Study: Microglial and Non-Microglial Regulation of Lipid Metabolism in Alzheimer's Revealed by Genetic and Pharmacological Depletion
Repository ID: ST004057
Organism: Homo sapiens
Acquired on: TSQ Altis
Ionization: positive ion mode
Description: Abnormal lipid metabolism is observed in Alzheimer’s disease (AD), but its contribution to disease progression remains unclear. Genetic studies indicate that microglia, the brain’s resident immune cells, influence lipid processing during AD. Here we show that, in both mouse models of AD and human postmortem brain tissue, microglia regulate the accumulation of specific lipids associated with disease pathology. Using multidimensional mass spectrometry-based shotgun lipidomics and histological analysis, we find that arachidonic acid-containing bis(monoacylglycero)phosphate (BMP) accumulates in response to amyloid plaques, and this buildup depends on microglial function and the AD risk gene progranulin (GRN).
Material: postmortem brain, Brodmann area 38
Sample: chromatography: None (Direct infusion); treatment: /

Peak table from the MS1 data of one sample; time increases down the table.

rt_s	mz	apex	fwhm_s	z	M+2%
15	617.8	3.1e5	10	-	-
16	505.2	5.2e5	6	-	-
16	504.3	5.1e5	6	-	-
16	625.3	4.4e5	8	-	-
16	651.9	3.7e5	3	-	-
17	641.5	4.9e5	13	-	-
17	730.2	4.3e5	10	-	-
17	939.6	3.2e5	8	1	-
17	899.8	3.1e5	6	-	-
17	626.1	3.0e5	19	-	-
18	846.6	1.1e6	5	1	-
18	583.3	6.1e5	9	-	-
18	516.4	5.1e5	8	-	-
18	635.8	4.6e5	7	1	-
18	595.4	4.4e5	10	-	-
18	726.9	4.1e5	10	1	-
18	521.4	3.2e5	9	-	-
19	694.4	2.8e6	9	1	-
19	712.5	1.3e6	5	1	-
19	723.4	1.2e6	4	-	-
19	700.5	1.1e6	4	1	-
19	710.5	1.0e6	5	-	-
19	819.7	9.8e5	8	-	-
19	704.4	8.9e5	4	-	-
19	708.4	8.8e5	9	-	-
19	709.5	8.5e5	4	-	-
19	705.6	7.7e5	8	-	-
19	831.6	7.3e5	7	-	-
19	699.5	7.3e5	3	-	-
19	599.1	7.0e5	8	-	-
19	562.3	6.5e5	12	-	-
19	718.5	6.5e5	28	-	-
19	845.6	6.3e5	5	-	-
19	571.4	6.2e5	32	-	-
19	851.6	6.0e5	6	-	-
19	579.3	5.9e5	8	-	-
19	853.6	5.9e5	7	-	-
19	605.0	5.7e5	6	-	-
19	610.4	5.4e5	6	-	-
19	715.4	5.2e5	7	-	-
19	827.7	5.2e5	8	-	-
19	912.7	4.8e5	8	-	-
19	606.0	4.8e5	10	-	-
19	592.4	4.5e5	13	-	-
19	580.3	4.3e5	7	-	-
19	905.6	4.3e5	24	-	-
19	916.4	4.2e5	9	-	-
19	703.2	4.2e5	16	-	-
19	731.1	3.9e5	15	-	-
19	612.6	3.8e5	8	-	-
19	910.6	3.8e5	32	-	-
19	597.1	3.8e5	8	-	-
19	614.6	3.5e5	7	-	-
19	641.0	3.4e5	7	-	-
19	938.6	3.3e5	16	-	-
19	933.6	3.1e5	15	-	-
19	773.4	3.0e5	4	-	-
20	760.6	4.1e6	7	1	-
20	692.5	1.6e6	5	1	-
20	696.5	1.2e6	5	1	17
20	549.3	7.0e5	7	-	-
20	550.4	6.9e5	11	-	-
20	673.4	6.8e5	10	-	-
20	691.5	6.7e5	8	-	-
20	698.6	6.2e5	6	-	-
20	650.2	5.8e5	10	-	-
20	664.6	4.8e5	6	-	-
20	631.9	4.3e5	9	-	-
20	663.9	4.1e5	11	-	-
20	655.7	3.3e5	12	-	-
21	651.4	9.1e5	8	1	-
21	671.5	6.6e5	8	1	-
21	880.7	5.0e5	4	1	-
21	687.5	4.5e5	29	-	-
21	886.6	4.2e5	18	-	-
21	535.0	3.0e5	11	-	-
22	790.6	2.2e6	5	1	-
22	679.4	1.6e6	7	-	-
22	820.7	1.1e6	13	-	-
22	829.6	6.2e5	8	-	-
22	673.0	5.9e5	8	-	-
22	566.3	5.7e5	9	-	-
22	562.9	5.5e5	8	-	-
22	646.5	5.1e5	22	-	-
22	653.8	5.0e5	15	-	-
22	656.6	4.9e5	6	-	-
22	568.2	4.8e5	8	-	-
22	658.7	4.7e5	15	-	-
22	654.9	4.7e5	12	-	-
22	557.3	4.2e5	7	-	-
22	554.3	4.1e5	13	-	-
22	645.0	3.9e5	13	-	-
22	826.2	3.8e5	13	-	-
22	569.0	3.7e5	11	-	-
22	567.3	3.5e5	30	-	-
22	559.7	3.3e5	16	-	-
23	794.6	4.4e6	4	1	-
23	798.6	2.5e6	5	-	-
23	793.6	1.9e6	5	-	-
23	804.6	1.3e6	4	1	-
23	800.6	1.2e6	5	1	-
23	528.3	7.4e5	10	-	-
23	532.4	6.7e5	9	-	-
23	678.5	6.2e5	10	-	-
23	551.3	6.0e5	15	-	-
23	914.9	5.2e5	13	-	-
23	524.1	4.9e5	4	-	-
23	531.2	4.4e5	4	-	-
23	540.3	4.3e5	6	-	-
23	906.5	4.2e5	22	1	-
23	903.2	3.1e5	9	-	-
24	538.3	6.5e5	4	-	-
24	539.2	5.9e5	6	-	-
24	637.3	5.9e5	7	-	-
24	555.3	4.3e5	13	-	-
24	564.4	4.2e5	13	-	-
24	891.0	3.5e5	4	-	-
24	981.5	3.3e5	14	-	-
25	764.5	2.9e6	6	-	-
25	773.6	8.0e5	6	-	-
25	639.2	7.2e5	4	1	-
25	748.1	6.9e5	22	-	-
25	871.5	5.0e5	4	-	-
25	514.2	3.7e5	5	-	-
25	870.3	3.7e5	7	-	-
25	891.7	3.6e5	21	-	-
25	510.3	3.6e5	30	-	-
25	908.6	3.5e5	8	-	-
25	912.8	3.1e5	14	-	-
26	766.6	2.0e7	6	1	25
26	740.6	7.0e6	4	1	21
26	765.6	3.0e6	7	-	-
26	739.6	2.1e6	6	-	-
26	752.6	2.0e6	5	1	-
26	754.6	1.6e6	5	1	-
26	756.5	1.5e6	5	1	-
26	772.6	9.6e5	7	-	-
26	747.5	9.5e5	10	-	-
26	777.6	9.4e5	8	-	-
26	751.6	9.2e5	5	-	-
26	745.5	7.6e5	6	-	-
26	601.6	7.5e5	5	-	-
26	749.4	7.0e5	6	-	-
26	607.4	6.9e5	15	-	-
26	508.3	6.2e5	6	-	-
26	513.2	6.2e5	4	-	-
26	512.3	6.0e5	5	-	-
26	608.9	5.5e5	5	-	-
26	554.7	5.4e5	9	-	-
26	626.8	5.4e5	7	-	-
26	599.5	4.4e5	13	-	-
26	660.9	3.9e5	26	-	-
26	511.4	3.9e5	5	-	-
26	984.3	3.8e5	6	-	-
27	525.1	1.1e6	15	-	-
27	726.6	8.7e5	7	-	-
27	728.5	6.9e5	4	-	-
27	604.3	5.7e5	5	-	-
27	896.6	5.5e5	7	1	-
27	603.6	4.9e5	12	-	-
27	606.7	4.5e5	15	-	-
27	908.3	3.9e5	19	-	-
27	912.4	3.5e5	19	-	-
27	970.5	3.2e5	21	1	-
27	964.7	3.0e5	15	1	-
28	500.3	3.7e5	7	-	-
28	614.2	3.4e5	9	-	-
28	624.9	3.1e5	14	-	-
29	714.2	7.8e5	6	-	-
29	839.5	6.6e5	4	-	-
29	959.8	4.0e5	5	-	-
29	961.9	3.9e5	10	-	-
29	967.4	3.4e5	10	-	-
30	526.9	8.1e5	5	-	-
30	636.3	7.4e5	4	-	-
30	640.6	5.2e5	13	-	-
30	637.8	4.7e5	5	-	-
30	974.7	3.8e5	5	-	-
31	824.5	7.7e5	6	-	-
32	624.3	6.1e5	4	-	-
32	892.4	5.4e5	4	-	-
32	662.1	4.9e5	16	-	-
32	894.5	4.9e5	4	-	-
32	709.1	4.6e5	10	-	-
32	574.5	4.5e5	35	-	-
32	506.2	3.6e5	23	-	-
32	960.7	3.4e5	290	-	-
33	644.6	5.8e5	25	-	-
33	537.6	5.4e5	6	-	-
33	858.6	5.2e5	6	1	-
34	653.5	8.3e5	11	-	-
34	542.4	4.6e5	3	-	-
34	544.0	4.5e5	4	-	-
34	883.5	4.5e5	6	-	-
34	541.3	4.2e5	11	-	-
34	602.5	3.7e5	280	-	-
34	917.6	3.3e5	28	-	-
34	550.9	3.2e5	19	-	-
35	668.3	6.7e5	4	-	-
35	751.8	3.1e5	11	-	-
